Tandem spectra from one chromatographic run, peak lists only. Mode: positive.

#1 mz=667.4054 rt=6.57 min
667.4006: 100.00, 484.3126: 6.88,
279.1739: 6.74, 555.2778: 6.74,
481.3214: 6.60, 415.2558: 6.33,
352.3145: 6.19, 582.2544: 6.19,
620.4192: 6.19, 651.1284: 6.19

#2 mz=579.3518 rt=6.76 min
579.3511: 100.00, 235.2029: 6.98,
329.1541: 5.00, 237.0942: 4.26,
293.2166: 4.14, 310.9142: 4.08,
235.1302: 3.77, 192.0868: 3.34,
469.0061: 3.21, 510.1801: 3.15

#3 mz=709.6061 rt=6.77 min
366.2973: 100.00, 367.2968: 14.78,
365.1373: 13.40, 707.4947: 12.20,
707.4125: 9.62, 107.9672: 8.59,
236.9043: 8.59, 670.0913: 8.25,
235.2072: 8.07, 440.6858: 8.07

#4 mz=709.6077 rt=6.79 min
366.2992: 100.00, 367.3001: 38.01,
549.3524: 12.74, 625.3024: 12.31,
368.3090: 11.44, 288.9212: 10.80,
237.9314: 10.37, 265.1783: 9.72,
527.3271: 9.72, 707.4487: 9.72

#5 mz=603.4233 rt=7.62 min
603.4199: 100.00, 311.2180: 28.44,
291.2122: 17.74, 285.9280: 12.16,
146.1090: 11.34, 493.1914: 11.13,
297.2340: 10.52, 255.0229: 10.10,
544.2837: 10.10, 601.4093: 10.10

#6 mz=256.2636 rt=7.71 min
256.2618: 100.00, 237.1794: 7.28,
166.9123: 5.80, 172.1674: 5.01,
213.1331: 4.92, 239.0928: 4.92,
197.0247: 4.72, 228.2298: 4.72,
196.0148: 4.43, 174.1158: 4.33

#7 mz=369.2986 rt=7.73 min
369.2968: 100.00, 367.2373: 11.38,
258.0541: 7.59, 339.6506: 7.04,
216.1333: 6.91, 301.7111: 6.91,
268.2688: 6.37, 173.0957: 6.23,
328.9996: 6.10, 348.2319: 5.83

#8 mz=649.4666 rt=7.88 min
649.4642: 100.00, 361.2383: 23.61,
311.2177: 12.61, 275.8318: 7.34,
362.2399: 6.68, 312.2113: 6.21,
235.2036: 6.02, 497.1238: 5.65,
647.4359: 5.36, 245.1532: 5.08

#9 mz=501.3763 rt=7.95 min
501.3740: 100.00, 226.9628: 11.65,
261.0972: 11.07, 408.6794: 10.29,
193.1775: 9.12, 235.0694: 8.74,
410.3105: 8.74, 147.8752: 8.54,
174.0266: 8.54, 308.1055: 8.54

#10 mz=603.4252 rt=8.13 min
603.4217: 100.00, 601.4019: 13.06,
585.4105: 10.27, 506.6164: 8.71,
349.1967: 7.93, 487.0321: 7.46,
273.1415: 7.31, 179.0612: 7.15,
211.1015: 7.15, 339.1891: 7.15

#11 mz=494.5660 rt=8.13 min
494.5650: 100.00, 288.9225: 17.90,
226.9523: 15.44, 254.1434: 9.65,
211.0755: 8.59, 147.1140: 8.42,
492.5378: 8.42, 424.9070: 8.25,
448.1697: 8.25, 168.0303: 8.07

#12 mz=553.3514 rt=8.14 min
553.3486: 100.00, 551.3480: 89.45,
220.0926: 87.16, 527.3829: 63.72,
525.3672: 60.25, 551.2640: 40.94,
461.2410: 33.91, 410.6939: 33.33,
367.1715: 32.74, 465.2393: 32.15

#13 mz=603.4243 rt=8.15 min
603.4224: 100.00, 601.4089: 12.16,
585.4156: 8.80, 333.2075: 7.48,
295.2198: 6.17, 305.7242: 6.08,
388.7318: 5.89, 491.2441: 5.43,
230.1643: 4.96, 167.0718: 4.86

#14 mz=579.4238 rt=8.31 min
579.4216: 100.00, 235.2059: 13.43,
577.3695: 7.55, 288.1911: 7.28,
409.7189: 7.28, 253.2189: 7.14,
119.0952: 6.85, 109.1055: 6.71,
217.1970: 6.57, 294.2056: 6.57

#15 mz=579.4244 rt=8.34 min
579.4241: 100.00, 253.2152: 12.85,
576.3942: 11.44, 89.0630: 7.48,
195.1405: 7.48, 386.2796: 7.34,
316.2390: 7.06, 517.3521: 7.06,
559.6906: 7.06, 261.1521: 6.92

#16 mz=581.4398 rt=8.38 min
581.4378: 100.00, 311.2161: 10.28,
275.1976: 9.25, 563.4182: 7.01,
226.9511: 5.33, 293.2039: 5.21,
543.1796: 4.24, 579.4206: 4.18,
376.7017: 3.73, 569.9449: 3.60

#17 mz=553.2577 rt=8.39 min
553.2541: 100.00, 551.3538: 14.60,
551.4148: 13.01, 453.3549: 10.06,
226.9488: 9.47, 200.0905: 9.27,
282.9744: 9.08, 420.1819: 9.08,
528.0081: 9.08, 378.7285: 8.48

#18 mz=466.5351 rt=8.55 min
466.5341: 100.00, 118.9708: 7.49,
166.0907: 6.55, 330.9124: 6.55,
105.0750: 6.41, 217.1970: 6.28,
242.2794: 6.15, 412.7008: 6.15,
237.2103: 6.02, 463.3933: 6.02

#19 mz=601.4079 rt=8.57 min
601.4086: 100.00, 555.3598: 14.61,
412.1473: 13.38, 531.3702: 13.38,
285.1548: 12.35, 333.2083: 11.93,
583.3840: 11.52, 330.2179: 10.91,
275.2310: 10.49, 277.1825: 10.49

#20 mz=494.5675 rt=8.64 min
494.5659: 100.00, 491.3779: 11.41,
492.2953: 7.33, 359.8976: 6.52,
414.1702: 6.31, 258.0771: 5.80,
491.2846: 5.70, 485.3387: 5.29,
247.2428: 4.89, 339.1124: 4.89

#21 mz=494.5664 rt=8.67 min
494.5645: 100.00, 288.9167: 8.51,
204.7938: 7.37, 188.1026: 7.09,
337.1583: 7.09, 243.2783: 6.67,
143.0819: 6.52, 478.9717: 6.52,
448.0191: 6.38, 331.1664: 6.24

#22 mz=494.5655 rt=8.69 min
494.5650: 100.00, 288.9232: 14.78,
199.1178: 6.75, 144.0694: 6.63,
487.2136: 5.94, 392.1111: 5.59,
327.1481: 5.24, 436.2191: 5.24,
210.1143: 5.12, 220.9297: 5.12

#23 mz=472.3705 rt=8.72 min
472.3690: 100.00, 394.2263: 29.22,
226.1758: 26.73, 269.8760: 26.24,
180.1448: 25.74, 270.9790: 23.27,
275.2066: 23.27, 432.0888: 22.28,
268.9973: 21.79, 166.0911: 21.29

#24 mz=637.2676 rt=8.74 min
637.2656: 100.00, 550.2552: 28.78,
551.2634: 21.97, 635.4258: 18.29,
491.2462: 15.91, 226.9493: 12.01,
362.9374: 11.15, 563.2079: 8.44,
507.3258: 7.57, 634.4852: 7.36

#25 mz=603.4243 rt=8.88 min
603.4197: 100.00, 585.4163: 37.89,
279.1945: 24.88, 352.2195: 23.08,
476.3464: 22.61, 436.3161: 21.95,
586.4106: 20.81, 465.3156: 19.84,
601.4143: 19.51, 225.0715: 17.08

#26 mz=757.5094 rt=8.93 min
757.5052: 100.00, 469.2776: 13.79,
470.2881: 10.76, 755.4968: 8.10,
755.4546: 7.72, 557.5371: 7.34,
311.2338: 7.21, 617.4448: 6.84,
226.9544: 6.46, 165.1356: 6.33

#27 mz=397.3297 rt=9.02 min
397.3267: 100.00, 341.2077: 10.72,
367.6557: 10.23, 194.9408: 8.75,
97.9752: 7.43, 157.1025: 7.26,
335.2745: 7.26, 394.4383: 7.26,
225.1644: 7.10, 164.9793: 6.93

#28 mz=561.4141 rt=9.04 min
561.4107: 100.00, 333.2069: 5.25,
508.8952: 4.97, 133.1042: 4.01,
233.2274: 4.01, 461.2201: 3.80,
354.1779: 3.52, 559.5217: 3.52,
171.1197: 3.45, 293.2103: 3.45

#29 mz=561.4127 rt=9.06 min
561.4127: 100.00, 559.3899: 10.82,
333.2068: 9.20, 275.1950: 6.22,
424.9145: 4.86, 349.2067: 4.77,
89.0631: 4.60, 559.2161: 4.43,
552.8525: 4.34, 157.0973: 4.17

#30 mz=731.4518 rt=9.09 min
731.4487: 100.00, 497.3514: 12.13,
302.9924: 11.51, 215.0936: 11.30,
591.3577: 11.09, 622.3156: 10.88,
712.1632: 10.67, 135.0816: 10.46,
373.9262: 10.46, 231.1078: 10.25

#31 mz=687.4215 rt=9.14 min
687.4236: 100.00, 684.4227: 11.63,
93.0434: 10.19, 226.9484: 10.03,
683.4429: 9.71, 185.2042: 9.39,
200.1074: 8.92, 389.3176: 8.12,
184.0819: 7.80, 319.2336: 7.48

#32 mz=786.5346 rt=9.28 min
786.5313: 100.00, 610.5046: 41.14,
611.5067: 39.82, 447.0340: 11.05,
180.0885: 10.67, 532.9916: 10.67,
604.4777: 10.47, 593.3873: 9.33,
591.3433: 9.14, 754.0284: 9.14

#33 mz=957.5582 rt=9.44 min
957.5552: 100.00, 655.3253: 12.34,
635.4111: 10.76, 226.9493: 9.97,
705.3329: 9.97, 173.0228: 8.86,
822.5629: 8.86, 325.2245: 8.70,
371.2062: 8.70, 611.2831: 8.39

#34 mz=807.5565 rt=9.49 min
807.5574: 100.00, 737.5167: 14.26,
397.2583: 12.25, 226.9483: 12.05,
736.3767: 11.44, 532.4125: 10.44,
639.4056: 10.04, 791.8383: 9.84,
803.5012: 9.64, 717.4464: 9.44

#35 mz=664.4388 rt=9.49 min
664.4319: 100.00, 249.1459: 20.26,
221.1077: 16.88, 661.4436: 16.70,
662.5093: 13.88, 595.4783: 13.13,
662.3930: 11.44, 239.1641: 9.94,
318.9916: 9.94, 615.5270: 8.82

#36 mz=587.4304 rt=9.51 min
587.4315: 100.00, 585.4132: 54.93,
317.2112: 12.04, 333.2004: 11.91,
566.4703: 8.83, 552.5045: 8.20,
235.1253: 7.43, 293.1934: 6.92,
366.9059: 6.66, 442.3889: 6.66

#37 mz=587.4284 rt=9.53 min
587.4292: 100.00, 585.4114: 31.25,
544.2947: 10.13, 210.0220: 7.37,
584.6936: 6.87, 315.1860: 6.62,
320.3372: 6.25, 522.3357: 6.25,
584.2863: 6.25, 498.4182: 6.12

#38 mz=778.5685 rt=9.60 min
602.5344: 100.00, 778.5628: 57.86,
679.4008: 49.63, 282.2808: 35.28,
603.5391: 29.42, 584.5181: 19.70,
566.5102: 17.08, 300.2883: 14.97,
585.5257: 14.47, 318.2980: 14.09

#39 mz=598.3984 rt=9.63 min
598.3956: 100.00, 595.3822: 47.22,
595.9227: 14.84, 200.9527: 13.61,
290.9541: 11.34, 380.9280: 11.34,
587.3906: 11.34, 291.2126: 10.52,
375.1816: 10.52, 173.0907: 10.10

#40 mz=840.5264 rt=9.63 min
840.5222: 100.00, 226.9495: 25.20,
625.3890: 19.31, 634.8854: 17.48,
294.9331: 16.05, 651.3959: 15.65,
216.1393: 14.64, 679.3965: 13.62,
702.8530: 12.40, 218.1357: 12.19

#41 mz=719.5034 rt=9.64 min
719.5082: 100.00, 362.9282: 13.11,
513.2638: 10.30, 107.9630: 9.36,
216.9245: 8.99, 268.9511: 8.99,
585.3953: 8.99, 468.5319: 8.80,
577.5441: 8.80, 164.9156: 8.61

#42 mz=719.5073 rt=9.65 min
719.5067: 100.00, 349.2549: 10.29,
684.6619: 10.29, 259.1270: 10.10,
295.0974: 10.10, 227.0623: 9.90,
94.0423: 9.52, 229.0941: 9.52,
285.1517: 9.52, 401.8692: 9.52

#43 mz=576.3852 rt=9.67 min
576.3824: 100.00, 574.4074: 16.55,
573.9070: 12.62, 561.4390: 10.58,
511.3536: 9.90, 574.2865: 9.73,
254.2209: 9.56, 538.8422: 9.05,
540.8398: 9.05, 558.4579: 9.05

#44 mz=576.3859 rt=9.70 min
576.3832: 100.00, 574.4047: 11.99,
277.2178: 10.47, 301.1937: 9.63,
573.3267: 9.46, 161.1397: 9.29,
224.0882: 8.95, 109.0993: 8.61,
159.1099: 8.61, 293.2031: 8.61

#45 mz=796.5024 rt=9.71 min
796.5012: 100.00, 624.5148: 72.51,
625.5184: 36.13, 792.5874: 23.68,
581.3578: 21.77, 793.5862: 21.06,
226.9545: 20.81, 607.3885: 15.55,
793.5186: 14.11, 180.0859: 13.64

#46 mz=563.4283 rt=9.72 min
563.4269: 100.00, 561.4088: 34.64,
503.2432: 12.01, 311.2193: 10.51,
226.9496: 8.43, 291.1927: 7.97,
561.3267: 7.39, 561.8929: 6.12,
158.9644: 6.01, 536.2317: 6.01

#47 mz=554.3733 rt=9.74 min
554.3737: 100.00, 551.3612: 13.95,
510.9271: 7.82, 552.3562: 7.82,
133.0882: 7.56, 551.5105: 7.30,
543.3848: 6.91, 243.1358: 6.78,
550.6462: 6.78, 543.8813: 6.65

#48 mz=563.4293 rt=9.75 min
563.4262: 100.00, 561.4141: 20.03,
561.3951: 16.64, 362.9280: 15.41,
205.1986: 9.70, 503.2451: 9.70,
210.1200: 8.47, 275.1985: 8.17,
239.0875: 8.01, 294.9449: 8.01

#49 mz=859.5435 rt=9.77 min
859.5401: 100.00, 294.9450: 10.71,
530.8434: 9.89, 261.0045: 9.23,
487.2861: 9.06, 195.1302: 8.90,
139.9144: 8.40, 857.5620: 8.40,
407.3176: 8.07, 338.3434: 7.91

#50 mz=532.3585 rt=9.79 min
532.3579: 100.00, 521.8660: 11.77,
111.1248: 7.53, 137.0966: 7.29,
362.9393: 7.18, 166.0881: 6.23,
309.9986: 6.00, 115.1126: 5.88,
257.1441: 5.65, 358.2719: 5.65

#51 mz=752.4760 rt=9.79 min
752.4694: 100.00, 216.1395: 14.38,
226.9487: 13.17, 430.9136: 12.83,
537.3386: 11.96, 109.1074: 9.88,
749.5583: 9.88, 423.2840: 9.36,
148.1223: 9.19, 673.2007: 9.19

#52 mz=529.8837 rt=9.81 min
521.3710: 100.00, 527.3929: 95.30,
158.9641: 74.39, 91.0517: 73.23,
355.1483: 67.44, 521.8777: 67.44,
308.8993: 65.09, 519.3049: 62.77,
527.2949: 62.77, 144.0738: 60.46

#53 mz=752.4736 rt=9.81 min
752.4731: 100.00, 537.3409: 25.95,
563.3548: 20.42, 565.3669: 14.88,
539.3367: 12.40, 538.3686: 11.07,
532.3525: 10.88, 237.0389: 10.69,
309.1548: 10.30, 564.3672: 10.11

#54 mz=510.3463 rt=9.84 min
510.3462: 100.00, 508.5793: 76.03,
439.1453: 10.48, 499.3521: 10.10,
226.9529: 9.97, 507.3333: 9.72,
508.3343: 8.97, 507.8000: 8.84,
307.8091: 7.07, 323.1282: 7.07

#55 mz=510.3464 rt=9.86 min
510.3444: 100.00, 508.5800: 57.57,
507.8687: 17.81, 507.3094: 10.31,
507.8021: 10.04, 507.3503: 8.70,
507.8355: 8.03, 315.2523: 7.63,
318.1175: 6.83, 467.1841: 6.83

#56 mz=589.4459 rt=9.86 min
589.4432: 100.00, 587.4221: 59.42,
142.9366: 27.05, 311.2192: 22.96,
333.2140: 17.38, 553.3897: 12.88,
226.9540: 12.02, 449.4730: 10.94,
193.0809: 10.52, 253.8737: 10.52

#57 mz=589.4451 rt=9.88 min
589.4414: 100.00, 311.2153: 31.88,
587.4240: 14.56, 333.2042: 10.84,
553.3776: 9.71, 188.1543: 8.58,
191.1472: 8.42, 408.4747: 8.42,
554.3782: 8.42, 586.3730: 8.25

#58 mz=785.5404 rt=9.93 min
785.5352: 100.00, 497.3119: 20.04,
226.9507: 16.91, 529.2937: 13.15,
710.2954: 13.15, 782.6201: 11.48,
449.4361: 11.27, 717.5540: 11.27,
294.9383: 11.07, 313.2667: 10.86

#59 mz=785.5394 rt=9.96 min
785.5406: 100.00, 497.3068: 33.94,
226.9465: 9.67, 313.2722: 9.38,
444.8697: 8.63, 774.4568: 7.89,
362.9308: 7.44, 231.1744: 7.29,
530.3118: 7.29, 782.6922: 7.14

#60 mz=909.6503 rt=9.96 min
909.6467: 100.00, 226.9532: 20.42,
437.1794: 15.37, 158.9644: 13.43,
129.9885: 11.09, 634.8766: 11.09,
362.9308: 10.70, 430.9093: 10.31,
327.1802: 9.92, 227.9630: 9.73

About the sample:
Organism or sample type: Cyanobacteria
Mass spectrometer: maXis
Preparation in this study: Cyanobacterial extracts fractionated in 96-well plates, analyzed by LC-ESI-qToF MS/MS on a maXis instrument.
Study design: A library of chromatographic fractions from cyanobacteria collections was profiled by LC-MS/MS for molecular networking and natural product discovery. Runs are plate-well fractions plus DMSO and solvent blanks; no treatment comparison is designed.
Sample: method: LC-ESI-qToF MS/MS, maXis
Title: Cyanobacteria
